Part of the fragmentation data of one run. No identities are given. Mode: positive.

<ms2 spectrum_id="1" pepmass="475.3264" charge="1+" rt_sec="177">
<mz>357.190 359.075 392.945 415.205 416.144 417.107 419.326 443.737 457.133 458.232</mz>
<RelativeIntensity>433 211 1000 226 195 517 604 181 333 683</RelativeIntensity>
</ms2>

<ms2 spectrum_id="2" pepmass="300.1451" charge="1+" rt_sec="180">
<mz>109.073 202.113 213.180 239.295 244.258 254.273 265.190 271.118 282.198 283.199</mz>
<RelativeIntensity>78 62 80 76 66 100 163 62 1000 439</RelativeIntensity>
</ms2>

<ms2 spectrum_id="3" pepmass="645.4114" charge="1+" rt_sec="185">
<mz>478.440 584.940 587.159 601.813 609.513 618.799 624.726 627.171 627.982 628.663</mz>
<RelativeIntensity>202 223 354 754 199 314 209 1000 197 662</RelativeIntensity>
</ms2>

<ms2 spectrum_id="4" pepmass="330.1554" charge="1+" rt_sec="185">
<mz>145.105 186.059 258.098 330.156</mz>
<RelativeIntensity>81 138 17 1000</RelativeIntensity>
</ms2>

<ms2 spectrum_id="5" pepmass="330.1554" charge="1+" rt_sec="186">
<mz>186.064 269.083 270.049 271.255 271.991 284.315 294.187 301.964 312.268 313.282</mz>
<RelativeIntensity>456 213 225 430 286 219 198 317 1000 481</RelativeIntensity>
</ms2>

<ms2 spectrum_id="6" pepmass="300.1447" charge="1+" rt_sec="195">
<mz>172.115 212.179 241.074 242.190 282.292 283.268</mz>
<RelativeIntensity>65 72 70 41 1000 306</RelativeIntensity>
</ms2>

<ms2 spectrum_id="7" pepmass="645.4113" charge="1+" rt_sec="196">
<mz>552.473 584.971 586.154 587.255 601.226 609.693 624.744 627.591 628.634 635.442</mz>
<RelativeIntensity>369 251 114 263 278 116 254 444 1000 122</RelativeIntensity>
</ms2>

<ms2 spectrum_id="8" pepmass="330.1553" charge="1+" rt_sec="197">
<mz>145.105 186.058 258.098 330.156</mz>
<RelativeIntensity>79 147 14 1000</RelativeIntensity>
</ms2>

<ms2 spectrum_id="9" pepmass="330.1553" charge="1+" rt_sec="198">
<mz>130.059 186.163 186.859 253.075 255.769 272.197 286.159 294.019 295.318 312.336</mz>
<RelativeIntensity>93 263 123 108 112 61 78 124 112 1000</RelativeIntensity>
</ms2>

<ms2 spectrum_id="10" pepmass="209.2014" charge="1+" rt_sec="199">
<mz>131.094 148.977 166.168 167.000 191.036 192.039</mz>
<RelativeIntensity>49 885 43 534 1000 58</RelativeIntensity>
</ms2>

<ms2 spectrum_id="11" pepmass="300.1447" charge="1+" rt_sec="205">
<mz>194.014 238.036 242.182 254.207 256.967 264.121 265.117 272.241 273.304 283.266</mz>
<RelativeIntensity>617 348 795 1000 540 875 393 589 509 975</RelativeIntensity>
</ms2>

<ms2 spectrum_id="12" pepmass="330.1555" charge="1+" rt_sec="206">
<mz>84.022 102.049 123.020 184.231 186.021 230.138 270.248 311.272 312.283 313.318</mz>
<RelativeIntensity>102 1000 101 167 229 328 158 521 903 166</RelativeIntensity>
</ms2>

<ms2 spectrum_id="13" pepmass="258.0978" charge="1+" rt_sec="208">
<mz>142.167 170.116 186.088 194.891 196.004 216.245 230.179 231.038 231.935 240.232</mz>
<RelativeIntensity>216 130 110 125 730 120 207 670 199 1000</RelativeIntensity>
</ms2>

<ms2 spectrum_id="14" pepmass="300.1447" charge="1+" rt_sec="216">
<mz>240.091 250.224 254.218 255.265 256.179 259.167 264.272 272.269 282.324 283.264</mz>
<RelativeIntensity>85 75 63 94 96 80 104 68 1000 251</RelativeIntensity>
</ms2>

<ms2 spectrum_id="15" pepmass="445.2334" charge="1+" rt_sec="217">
<mz>155.060 173.077 217.126 255.190 317.253 345.257 401.276 427.235 429.254 436.870</mz>
<RelativeIntensity>500 415 1000 648 370 929 536 708 812 177</RelativeIntensity>
</ms2>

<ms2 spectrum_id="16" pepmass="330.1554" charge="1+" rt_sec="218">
<mz>145.105 186.058 258.098 330.156</mz>
<RelativeIntensity>85 146 16 1000</RelativeIntensity>
</ms2>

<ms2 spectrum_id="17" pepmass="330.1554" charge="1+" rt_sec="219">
<mz>145.148 186.152 203.056 251.090 258.114 269.896 270.937 311.303 312.363 313.342</mz>
<RelativeIntensity>280 248 139 149 156 282 226 360 1000 258</RelativeIntensity>
</ms2>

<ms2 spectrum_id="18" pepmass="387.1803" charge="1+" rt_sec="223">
<mz>97.014 105.038 119.100 126.982 233.122 263.120 265.156 281.113 369.326</mz>
<RelativeIntensity>41 1000 76 117 72 158 112 453 74</RelativeIntensity>
</ms2>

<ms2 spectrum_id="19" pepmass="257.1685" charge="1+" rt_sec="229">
<mz>93.061 142.075 144.097 170.143 175.165 183.144 213.236 215.166 239.101 240.122</mz>
<RelativeIntensity>66 308 133 1000 152 91 238 132 736 190</RelativeIntensity>
</ms2>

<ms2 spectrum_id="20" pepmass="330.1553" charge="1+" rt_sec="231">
<mz>145.105 186.058 258.098 330.156</mz>
<RelativeIntensity>81 144 16 1000</RelativeIntensity>
</ms2>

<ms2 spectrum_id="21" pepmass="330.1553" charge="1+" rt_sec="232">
<mz>186.047 254.034 269.272 269.930 271.131 273.026 294.247 311.296 312.325 313.276</mz>
<RelativeIntensity>996 203 169 312 324 284 453 316 1000 192</RelativeIntensity>
</ms2>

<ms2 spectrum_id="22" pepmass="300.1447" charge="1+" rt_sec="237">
<mz>212.079 241.051 242.201 253.257 255.268 268.149 271.265 282.227 283.239 284.143</mz>
<RelativeIntensity>81 52 99 67 143 198 59 1000 266 61</RelativeIntensity>
</ms2>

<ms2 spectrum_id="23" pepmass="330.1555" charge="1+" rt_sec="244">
<mz>145.105 186.058 258.098 330.156</mz>
<RelativeIntensity>85 135 15 1000</RelativeIntensity>
</ms2>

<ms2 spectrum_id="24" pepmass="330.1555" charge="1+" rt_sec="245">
<mz>145.006 186.103 192.085 208.094 217.144 218.987 270.035 277.208 312.243 313.256</mz>
<RelativeIntensity>225 543 251 176 243 177 515 189 1000 459</RelativeIntensity>
</ms2>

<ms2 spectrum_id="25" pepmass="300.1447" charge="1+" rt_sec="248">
<mz>200.070 240.107 254.296 264.283 265.299 273.294 282.293 283.298</mz>
<RelativeIntensity>51 99 170 104 41 54 1000 159</RelativeIntensity>
</ms2>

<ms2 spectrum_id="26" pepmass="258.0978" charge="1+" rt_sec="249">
<mz>143.189 170.139 171.137 182.122 198.108 199.955 216.180 216.977 240.151 241.222</mz>
<RelativeIntensity>61 71 59 41 123 53 70 98 1000 117</RelativeIntensity>
</ms2>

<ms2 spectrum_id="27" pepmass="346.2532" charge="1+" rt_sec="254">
<mz>118.121 200.218 216.895 264.312 287.092 288.683 301.308 311.181 328.254 329.254</mz>
<RelativeIntensity>292 376 173 435 303 399 169 207 1000 238</RelativeIntensity>
</ms2>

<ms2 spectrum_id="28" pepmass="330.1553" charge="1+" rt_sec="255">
<mz>145.105 163.076 186.058 258.098 330.156</mz>
<RelativeIntensity>88 6 137 15 1000</RelativeIntensity>
</ms2>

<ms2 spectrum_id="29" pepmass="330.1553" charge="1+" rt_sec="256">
<mz>133.067 186.087 228.276 253.298 270.153 288.190 288.941 311.355 312.328 313.270</mz>
<RelativeIntensity>185 394 181 315 208 180 248 220 1000 826</RelativeIntensity>
</ms2>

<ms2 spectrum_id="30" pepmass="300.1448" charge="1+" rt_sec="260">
<mz>199.163 228.235 230.204 241.070 242.236 254.277 264.265 272.261 282.269 283.260</mz>
<RelativeIntensity>106 78 89 73 73 53 50 94 1000 244</RelativeIntensity>
</ms2>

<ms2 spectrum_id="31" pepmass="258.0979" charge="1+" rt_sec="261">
<mz>138.020 170.117 171.076 198.114 202.220 216.940 222.270 240.199 241.113 241.969</mz>
<RelativeIntensity>61 68 138 84 46 77 90 1000 177 83</RelativeIntensity>
</ms2>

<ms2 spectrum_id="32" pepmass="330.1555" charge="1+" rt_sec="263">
<mz>145.105 186.059 258.098 330.157</mz>
<RelativeIntensity>88 141 18 1000</RelativeIntensity>
</ms2>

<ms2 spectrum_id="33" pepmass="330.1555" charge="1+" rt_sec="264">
<mz>186.049 213.155 256.227 270.320 272.271 294.218 295.154 311.388 312.384 313.269</mz>
<RelativeIntensity>645 196 182 367 309 346 208 338 1000 449</RelativeIntensity>
</ms2>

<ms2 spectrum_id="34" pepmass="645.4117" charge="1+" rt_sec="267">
<mz>420.454 466.303 569.994 585.190 587.104 588.164 609.344 626.775 627.608 628.667</mz>
<RelativeIntensity>352 332 184 248 225 214 273 420 594 1000</RelativeIntensity>
</ms2>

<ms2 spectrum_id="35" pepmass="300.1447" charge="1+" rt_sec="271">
<mz>106.146 172.140 242.170 255.161 258.304 268.286 273.310 282.246 283.330 286.300</mz>
<RelativeIntensity>85 91 86 90 90 118 64 1000 209 70</RelativeIntensity>
</ms2>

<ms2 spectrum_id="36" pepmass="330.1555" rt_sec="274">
<mz>186.061 257.288 270.088 284.913 289.036 294.148 294.985 311.318 312.352 313.244</mz>
<RelativeIntensity>576 304 754 289 405 612 369 359 1000 563</RelativeIntensity>
</ms2>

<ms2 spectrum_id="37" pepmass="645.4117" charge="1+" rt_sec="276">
<mz>527.148 529.407 583.531 585.261 586.525 587.315 601.999 626.059 627.509 628.591</mz>
<RelativeIntensity>118 180 107 137 135 179 164 119 666 1000</RelativeIntensity>
</ms2>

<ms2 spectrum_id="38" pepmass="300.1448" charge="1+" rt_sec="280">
<mz>109.001 240.225 254.266 264.087 282.284 283.255</mz>
<RelativeIntensity>48 47 294 43 1000 206</RelativeIntensity>
</ms2>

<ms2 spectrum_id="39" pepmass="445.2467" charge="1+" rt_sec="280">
<mz>145.105 206.047 240.233 240.908 300.145 307.273 311.127 341.017 359.029 445.244</mz>
<RelativeIntensity>128 105 103 155 351 93 270 143 125 1000</RelativeIntensity>
</ms2>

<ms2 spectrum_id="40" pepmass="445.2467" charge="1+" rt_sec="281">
<mz>240.953 307.210 329.295 384.949 387.024 409.072 427.311 428.211 429.159 436.885</mz>
<RelativeIntensity>89 78 70 110 231 150 241 184 1000 385</RelativeIntensity>
</ms2>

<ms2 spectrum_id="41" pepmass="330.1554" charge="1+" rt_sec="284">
<mz>145.105 186.058 258.098 330.156</mz>
<RelativeIntensity>86 148 15 1000</RelativeIntensity>
</ms2>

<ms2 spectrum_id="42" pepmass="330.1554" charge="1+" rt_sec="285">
<mz>175.128 178.196 231.202 254.195 256.315 272.281 284.281 289.019 312.358 313.296</mz>
<RelativeIntensity>139 168 270 220 188 239 187 157 1000 259</RelativeIntensity>
</ms2>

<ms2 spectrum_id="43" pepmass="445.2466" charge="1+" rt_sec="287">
<mz>99.963 111.945 145.105 216.881 300.143 341.019 359.032 367.693 445.245</mz>
<RelativeIntensity>124 142 194 138 258 179 242 124 1000</RelativeIntensity>
</ms2>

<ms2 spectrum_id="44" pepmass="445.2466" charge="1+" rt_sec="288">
<mz>241.022 333.157 341.107 372.205 385.345 387.391 401.244 427.393 429.122 437.032</mz>
<RelativeIntensity>42 62 43 47 64 104 44 197 1000 185</RelativeIntensity>
</ms2>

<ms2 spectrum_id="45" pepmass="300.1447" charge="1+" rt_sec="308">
<mz>200.171 216.147 240.299 254.101 255.137 258.069 265.331 273.327 282.324 283.267</mz>
<RelativeIntensity>62 60 108 149 64 139 50 201 1000 327</RelativeIntensity>
</ms2>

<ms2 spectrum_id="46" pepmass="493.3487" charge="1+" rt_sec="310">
<mz>408.057 433.038 435.066 436.373 448.442 457.325 461.506 475.333 482.548 484.554</mz>
<RelativeIntensity>393 617 918 307 622 521 376 1000 643 863</RelativeIntensity>
</ms2>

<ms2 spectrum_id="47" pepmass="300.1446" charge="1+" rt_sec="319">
<mz>106.107 140.860 223.282 239.136 242.119 243.091 258.207 265.207 272.296 283.311</mz>
<RelativeIntensity>162 281 231 254 256 174 246 490 650 1000</RelativeIntensity>
</ms2>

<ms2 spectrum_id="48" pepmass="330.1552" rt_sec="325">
<mz>145.096 186.181 238.221 256.190 267.284 270.015 272.151 284.189 287.897 313.346</mz>
<RelativeIntensity>681 586 321 381 379 773 621 848 353 1000</RelativeIntensity>
</ms2>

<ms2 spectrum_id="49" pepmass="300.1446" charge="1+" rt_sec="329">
<mz>88.060 212.138 213.101 226.277 240.297 242.091 255.288 259.215 282.212 283.142</mz>
<RelativeIntensity>67 63 111 102 190 140 196 52 1000 288</RelativeIntensity>
</ms2>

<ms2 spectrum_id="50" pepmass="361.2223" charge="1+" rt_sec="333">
<mz>123.116 129.018 154.926 156.176 185.081 208.971 212.832 220.970 249.025 273.144</mz>
<RelativeIntensity>54 1000 57 51 520 55 64 81 182 68</RelativeIntensity>
</ms2>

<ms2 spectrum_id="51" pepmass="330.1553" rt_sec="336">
<mz>145.065 186.134 268.304 270.176 271.055 272.057 274.141 294.120 302.751 311.305</mz>
<RelativeIntensity>368 940 788 640 458 409 345 316 401 1000</RelativeIntensity>
</ms2>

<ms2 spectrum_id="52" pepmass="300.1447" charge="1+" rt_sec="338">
<mz>180.162 240.279 241.125 254.321 262.221 268.322 269.244 281.311 282.281 283.290</mz>
<RelativeIntensity>143 85 72 83 67 88 80 112 1000 313</RelativeIntensity>
</ms2>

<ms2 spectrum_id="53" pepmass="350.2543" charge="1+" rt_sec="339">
<mz>115.094 133.105 135.084 143.089 171.120 218.158 350.254</mz>
<RelativeIntensity>133 95 46 165 1000 75 82</RelativeIntensity>
</ms2>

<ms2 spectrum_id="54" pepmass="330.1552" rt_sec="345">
<mz>145.190 186.056 209.092 238.290 251.118 285.189 292.748 294.231 312.325 313.303</mz>
<RelativeIntensity>194 743 144 107 192 122 165 144 1000 258</RelativeIntensity>
</ms2>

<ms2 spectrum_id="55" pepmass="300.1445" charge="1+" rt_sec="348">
<mz>99.105 212.218 242.199 258.844 277.076 282.302 283.296</mz>
<RelativeIntensity>61 56 63 41 41 1000 294</RelativeIntensity>
</ms2>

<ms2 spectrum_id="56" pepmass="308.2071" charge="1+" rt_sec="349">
<mz>102.073 115.094 129.073 133.104 143.089 171.120 176.111 218.157 308.207</mz>
<RelativeIntensity>76 92 1000 67 126 798 194 58 250</RelativeIntensity>
</ms2>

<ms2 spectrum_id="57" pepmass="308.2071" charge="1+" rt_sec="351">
<mz>102.067 129.040 171.071 176.086 218.125 290.249</mz>
<RelativeIntensity>98 432 569 1000 694 57</RelativeIntensity>
</ms2>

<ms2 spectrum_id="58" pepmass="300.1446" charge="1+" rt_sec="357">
<mz>105.100 192.204 198.245 239.895 264.290 265.068 272.325 273.214 282.311 283.288</mz>
<RelativeIntensity>53 61 91 48 47 58 64 176 1000 481</RelativeIntensity>
</ms2>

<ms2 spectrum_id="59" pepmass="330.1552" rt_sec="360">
<mz>186.108 268.048 269.332 270.250 270.940 273.140 294.351 311.379 312.321 313.307</mz>
<RelativeIntensity>247 150 288 362 179 229 338 350 1000 388</RelativeIntensity>
</ms2>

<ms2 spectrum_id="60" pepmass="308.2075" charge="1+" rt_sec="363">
<mz>102.073 129.058 171.124 176.072 218.140 290.309</mz>
<RelativeIntensity>90 427 588 1000 766 105</RelativeIntensity>
</ms2>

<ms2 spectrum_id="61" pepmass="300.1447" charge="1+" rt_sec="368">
<mz>95.103 107.082 199.092 258.288 264.330 265.254 271.276 272.167 282.295 284.138</mz>
<RelativeIntensity>157 149 168 336 341 297 142 209 1000 162</RelativeIntensity>
</ms2>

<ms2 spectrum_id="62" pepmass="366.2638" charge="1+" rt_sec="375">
<mz>88.072 278.327 279.161 298.329 307.018 310.306 331.402 338.296 348.185 349.376</mz>
<RelativeIntensity>879 130 1000 64 55 70 118 74 398 339</RelativeIntensity>
</ms2>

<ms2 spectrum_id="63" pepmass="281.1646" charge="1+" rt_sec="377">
<mz>148.994 150.085 151.003 205.194 206.137 207.084 245.205 263.282</mz>
<RelativeIntensity>84 108 118 273 378 1000 72 394</RelativeIntensity>
</ms2>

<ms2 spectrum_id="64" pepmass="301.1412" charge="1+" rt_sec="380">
<mz>300.058 300.145 300.206 300.219 300.250 300.290 301.143 301.230 301.293</mz>
<RelativeIntensity>5 1000 5 6 6 133 769 7 32</RelativeIntensity>
</ms2>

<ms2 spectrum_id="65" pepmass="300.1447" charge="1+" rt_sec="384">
<mz>106.008 200.086 204.133 212.222 240.239 264.294 268.168 281.170 282.263 283.243</mz>
<RelativeIntensity>156 163 101 101 117 88 85 119 1000 441</RelativeIntensity>
</ms2>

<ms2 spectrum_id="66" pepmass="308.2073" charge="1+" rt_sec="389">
<mz>102.073 115.094 129.073 133.105 143.089 171.120 176.111 218.157 308.207</mz>
<RelativeIntensity>74 96 1000 73 120 788 190 57 243</RelativeIntensity>
</ms2>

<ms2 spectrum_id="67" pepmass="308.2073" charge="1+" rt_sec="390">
<mz>102.065 129.027 144.088 171.101 176.078 218.158 290.222</mz>
<RelativeIntensity>123 521 63 669 1000 843 68</RelativeIntensity>
</ms2>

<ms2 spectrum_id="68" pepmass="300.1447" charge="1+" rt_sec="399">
<mz>165.978 300.145</mz>
<RelativeIntensity>7 1000</RelativeIntensity>
</ms2>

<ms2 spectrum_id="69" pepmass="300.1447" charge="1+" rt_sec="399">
<mz>156.088 202.208 226.233 241.768 244.087 259.211 268.229 273.273 283.270 283.893</mz>
<RelativeIntensity>212 222 356 306 249 188 257 329 1000 223</RelativeIntensity>
</ms2>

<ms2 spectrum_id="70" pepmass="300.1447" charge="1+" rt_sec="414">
<mz>72.106 106.040 212.196 240.200 241.114 254.226 265.296 282.334 283.204 293.220</mz>
<RelativeIntensity>65 51 128 177 51 253 91 1000 373 86</RelativeIntensity>
</ms2>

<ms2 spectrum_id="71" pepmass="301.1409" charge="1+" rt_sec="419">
<mz>245.079 301.143</mz>
<RelativeIntensity>8 1000</RelativeIntensity>
</ms2>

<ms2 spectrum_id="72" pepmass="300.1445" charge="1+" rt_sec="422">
<mz>300.145 300.218 300.246 300.289</mz>
<RelativeIntensity>1000 8 8 103</RelativeIntensity>
</ms2>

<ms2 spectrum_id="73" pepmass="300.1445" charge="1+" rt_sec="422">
<mz>85.101 227.027 240.097 241.014 242.173 254.251 255.250 268.324 281.287 283.273</mz>
<RelativeIntensity>299 255 1000 611 384 585 343 698 354 828</RelativeIntensity>
</ms2>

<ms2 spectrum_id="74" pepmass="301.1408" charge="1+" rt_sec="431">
<mz>300.057 300.145 300.218 300.290 300.328 301.142 301.200 301.292</mz>
<RelativeIntensity>5 1000 9 120 6 811 5 25</RelativeIntensity>
</ms2>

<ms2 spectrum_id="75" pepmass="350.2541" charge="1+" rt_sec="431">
<mz>115.094 133.105 135.084 143.089 171.120 218.158 350.255</mz>
<RelativeIntensity>139 101 52 173 1000 70 83</RelativeIntensity>
</ms2>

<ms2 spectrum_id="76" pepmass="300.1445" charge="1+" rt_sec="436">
<mz>172.008 215.179 233.268 240.208 240.983 258.212 282.287 283.319 285.092</mz>
<RelativeIntensity>41 44 57 117 64 167 1000 140 58</RelativeIntensity>
</ms2>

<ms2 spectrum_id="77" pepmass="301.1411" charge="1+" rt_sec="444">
<mz>245.079 301.143</mz>
<RelativeIntensity>9 1000</RelativeIntensity>
</ms2>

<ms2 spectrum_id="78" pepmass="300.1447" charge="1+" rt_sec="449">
<mz>150.185 200.233 226.224 236.150 239.772 242.969 258.284 264.973 272.873 283.155</mz>
<RelativeIntensity>138 252 225 214 245 142 197 177 436 1000</RelativeIntensity>
</ms2>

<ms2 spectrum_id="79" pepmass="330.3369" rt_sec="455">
<mz>145.105 186.058 330.337</mz>
<RelativeIntensity>24 38 1000</RelativeIntensity>
</ms2>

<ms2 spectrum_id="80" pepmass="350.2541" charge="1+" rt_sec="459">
<mz>115.094 133.105 135.084 143.089 171.120 218.158 350.254</mz>
<RelativeIntensity>137 98 51 170 1000 70 83</RelativeIntensity>
</ms2>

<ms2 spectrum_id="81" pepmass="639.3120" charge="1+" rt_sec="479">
<mz>393.087 394.091 395.092 525.180 526.184 527.187 581.244 582.247 583.250 639.314</mz>
<RelativeIntensity>79 105 74 55 260 337 48 485 1000 131</RelativeIntensity>
</ms2>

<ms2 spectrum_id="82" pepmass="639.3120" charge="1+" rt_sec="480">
<mz>581.614 582.380 583.276</mz>
<RelativeIntensity>216 1000 438</RelativeIntensity>
</ms2>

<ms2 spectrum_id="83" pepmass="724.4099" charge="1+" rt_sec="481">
<mz>177.043 574.428 626.703 637.382 638.439 667.164 706.602 707.623</mz>
<RelativeIntensity>55 60 52 1000 398 45 318 331</RelativeIntensity>
</ms2>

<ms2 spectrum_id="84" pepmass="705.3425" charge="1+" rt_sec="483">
<mz>357.179 542.172 589.371 645.531 646.539 647.423 659.438 669.506 686.903 687.728</mz>
<RelativeIntensity>274 592 314 920 1000 473 418 283 326 495</RelativeIntensity>
</ms2>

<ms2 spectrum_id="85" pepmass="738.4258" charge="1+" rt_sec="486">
<mz>255.235 285.967 307.343 538.022 637.421 659.433 680.670 682.235 720.831 721.726</mz>
<RelativeIntensity>52 47 377 50 86 184 71 72 204 1000</RelativeIntensity>
</ms2>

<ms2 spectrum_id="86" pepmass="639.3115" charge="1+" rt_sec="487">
<mz>393.087 394.091 395.092 526.184 527.187 582.248 583.250 639.313</mz>
<RelativeIntensity>59 83 76 194 354 318 1000 120</RelativeIntensity>
</ms2>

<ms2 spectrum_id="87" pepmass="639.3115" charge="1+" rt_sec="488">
<mz>581.585 582.407 583.316</mz>
<RelativeIntensity>132 795 1000</RelativeIntensity>
</ms2>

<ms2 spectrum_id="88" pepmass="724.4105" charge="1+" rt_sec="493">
<mz>581.619 617.984 637.417 638.412 651.628 666.337 667.063 690.751 706.476 707.608</mz>
<RelativeIntensity>62 82 301 84 68 126 180 97 87 1000</RelativeIntensity>
</ms2>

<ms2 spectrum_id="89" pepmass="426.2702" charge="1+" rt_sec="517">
<mz>105.070 106.073 107.077 252.148 302.162 303.166 331.198</mz>
<RelativeIntensity>1000 693 126 52 41 48 70</RelativeIntensity>
</ms2>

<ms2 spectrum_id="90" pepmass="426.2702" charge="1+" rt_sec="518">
<mz>105.015 106.040 225.125 226.140 227.126 301.213 302.192 303.162 303.764 331.240</mz>
<RelativeIntensity>101 56 141 385 197 190 901 1000 66 100</RelativeIntensity>
</ms2>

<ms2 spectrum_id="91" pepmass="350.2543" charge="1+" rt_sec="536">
<mz>115.094 133.105 135.084 143.089 171.120 218.158 350.255</mz>
<RelativeIntensity>179 132 58 197 1000 52 56</RelativeIntensity>
</ms2>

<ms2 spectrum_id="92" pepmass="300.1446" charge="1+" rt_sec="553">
<mz>241.234 244.731 265.263 277.201 282.341 283.235 284.227</mz>
<RelativeIntensity>96 103 69 68 1000 501 96</RelativeIntensity>
</ms2>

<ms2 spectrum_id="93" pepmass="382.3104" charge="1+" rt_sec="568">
<mz>159.081 173.149 252.198 300.204 301.278 322.152 323.257 327.135 364.401 365.370</mz>
<RelativeIntensity>84 75 70 1000 123 120 109 65 381 212</RelativeIntensity>
</ms2>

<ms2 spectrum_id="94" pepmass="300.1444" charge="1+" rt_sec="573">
<mz>89.011 137.107 169.198 240.296 254.246 255.228 272.338 273.241 282.286 283.340</mz>
<RelativeIntensity>71 92 79 98 95 90 96 193 1000 536</RelativeIntensity>
</ms2>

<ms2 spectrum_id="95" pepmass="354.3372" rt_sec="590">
<mz>175.135 220.234 295.286 308.052 310.294 313.272 322.294 336.381 337.382</mz>
<RelativeIntensity>52 70 119 67 49 85 43 1000 218</RelativeIntensity>
</ms2>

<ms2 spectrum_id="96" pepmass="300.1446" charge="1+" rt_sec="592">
<mz>152.120 186.129 237.088 242.178 258.314 268.168 281.270 282.317 283.298</mz>
<RelativeIntensity>65 52 92 75 74 69 69 1000 333</RelativeIntensity>
</ms2>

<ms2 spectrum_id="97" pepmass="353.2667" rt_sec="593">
<mz>171.153 173.195 218.222 219.242 220.177 221.232 295.338 310.717 317.282 335.417</mz>
<RelativeIntensity>450 422 476 299 643 199 245 141 217 1000</RelativeIntensity>
</ms2>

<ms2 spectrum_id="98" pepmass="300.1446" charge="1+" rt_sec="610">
<mz>170.087 182.912 212.238 222.903 226.215 237.119 240.958 259.083 273.286 283.270</mz>
<RelativeIntensity>134 107 385 183 265 128 155 109 473 1000</RelativeIntensity>
</ms2>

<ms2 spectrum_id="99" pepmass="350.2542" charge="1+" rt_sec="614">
<mz>115.094 133.105 135.084 143.089 171.120 218.158 350.254</mz>
<RelativeIntensity>179 131 59 191 1000 46 53</RelativeIntensity>
</ms2>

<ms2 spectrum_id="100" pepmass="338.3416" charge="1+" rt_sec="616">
<mz>102.133 109.059 135.118 240.231 254.304 278.159 278.976 282.275 320.306 321.371</mz>
<RelativeIntensity>89 52 53 63 74 57 51 139 205 1000</RelativeIntensity>
</ms2>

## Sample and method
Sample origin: Homo sapiens
Acquired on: LTQ Orbitrap Velos
Sample: time: 72 h; dose: 5 uM; material: cultured cells (lipid extract); method: positive ion mode lipidomics, LC-MS/MS; strain: Huh7 cell line
Data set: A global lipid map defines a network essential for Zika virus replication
